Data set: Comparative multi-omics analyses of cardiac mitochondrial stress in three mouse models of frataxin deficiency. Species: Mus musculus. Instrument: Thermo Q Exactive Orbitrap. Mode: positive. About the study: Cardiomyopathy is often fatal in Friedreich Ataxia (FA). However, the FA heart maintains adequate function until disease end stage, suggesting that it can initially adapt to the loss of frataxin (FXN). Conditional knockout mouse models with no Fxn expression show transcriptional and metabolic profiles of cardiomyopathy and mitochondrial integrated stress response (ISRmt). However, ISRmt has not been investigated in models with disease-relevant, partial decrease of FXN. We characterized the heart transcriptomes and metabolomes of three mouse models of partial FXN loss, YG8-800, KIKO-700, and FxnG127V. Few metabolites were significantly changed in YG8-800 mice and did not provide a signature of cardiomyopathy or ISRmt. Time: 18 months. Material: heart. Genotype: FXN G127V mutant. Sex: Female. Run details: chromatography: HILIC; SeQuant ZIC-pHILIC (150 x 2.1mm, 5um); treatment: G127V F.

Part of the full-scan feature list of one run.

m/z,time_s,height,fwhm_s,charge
386.290,166,1.7e6,18,1
206.102,166,7.0e5,9,1
114.066,167,6.4e6,57,-
81.045,168,2.0e6,99,-
239.079,168,8.2e5,8,1
138.091,168,7.3e5,10,1
171.149,169,1.6e6,21,-
226.084,169,9.0e5,8,1
198.053,169,9.0e5,9,1
384.274,169,7.5e5,17,1
90.055,176,1.9e6,4,1
146.081,176,5.8e5,8,1
288.217,177,1.3e7,6,1
360.274,177,3.2e6,10,1
151.097,177,2.4e6,5,1
358.259,177,1.5e6,6,1
168.123,177,9.5e5,5,-
173.079,177,6.4e5,5,-
192.087,177,5.8e5,5,-
244.191,177,5.7e5,5,1
286.201,179,9.7e5,5,1
332.243,180,3.6e6,7,1
247.167,180,3.4e6,9,1
124.087,180,9.3e5,10,1
274.201,180,4.7e5,7,1
298.097,194,4.6e5,33,-
83.060,200,4.5e6,6,-
146.081,201,2.8e6,5,-
158.081,201,1.5e6,5,-
171.149,201,1.5e6,8,-
260.186,202,7.9e6,43,1
118.086,209,8.7e5,12,-
146.081,210,7.1e6,9,-
123.055,211,4.1e7,23,1
171.149,211,1.5e6,12,-
176.092,212,2.5e6,16,1
114.091,212,9.3e5,63,-
158.081,214,4.4e6,19,1
153.066,214,9.2e5,13,-
171.149,218,1.5e6,8,-
146.081,219,8.2e6,10,1
81.045,219,2.0e6,31,-
82.053,219,4.8e5,88,-
153.066,220,1.0e6,14,1
114.066,224,6.2e6,13,-
96.044,224,4.6e5,21,1
81.045,236,2.0e6,25,-
171.149,240,1.5e6,24,-
176.092,243,4.7e6,8,-
304.212,252,8.5e5,45,-
176.092,256,9.5e6,13,-
171.149,258,1.7e6,16,-
81.045,260,2.0e6,8,-
176.092,262,1.1e7,14,1
158.081,262,5.6e6,34,1
114.091,262,8.4e5,8,-
81.045,268,1.9e6,8,-
302.196,269,2.7e6,40,1
246.170,274,1.4e6,36,1
83.060,276,4.5e6,7,-
81.045,277,2.0e6,16,-
142.086,277,7.8e5,18,1
130.159,285,3.0e6,25,1
247.167,285,1.6e6,152,1
118.086,285,8.4e5,34,-
134.081,286,1.8e6,18,1
244.154,293,5.3e5,21,1
81.045,295,2.0e6,40,-
174.128,295,5.7e5,26,1
257.099,297,1.3e6,16,1
217.107,297,6.7e5,15,1
235.118,297,6.5e5,15,1
240.102,298,4.3e6,19,1
252.144,298,7.0e5,15,1
165.051,299,9.9e5,60,-
126.022,299,6.8e5,18,-
208.100,302,1.9e7,17,1
230.082,302,1.6e6,21,1
114.091,304,9.2e5,42,-
150.113,307,2.6e6,13,1
118.086,308,6.7e5,10,-
304.212,309,8.0e5,28,1
171.149,311,1.5e6,18,-
165.051,311,1.1e6,18,-
254.136,313,7.7e5,19,1
95.060,313,6.6e5,9,-
232.154,314,7.5e7,19,1
118.086,314,8.9e5,5,-
160.133,319,1.2e6,14,1
270.109,319,9.0e5,20,-
114.091,319,8.6e5,10,-
268.089,319,6.6e5,20,-
83.060,322,6.9e6,52,1
81.045,322,1.9e6,12,-
268.092,322,5.2e5,17,-
269.101,323,1.2e6,21,-
186.074,323,5.9e5,17,1
268.104,324,1.0e8,20,1
290.086,324,6.0e5,12,-
83.060,328,5.8e6,7,-
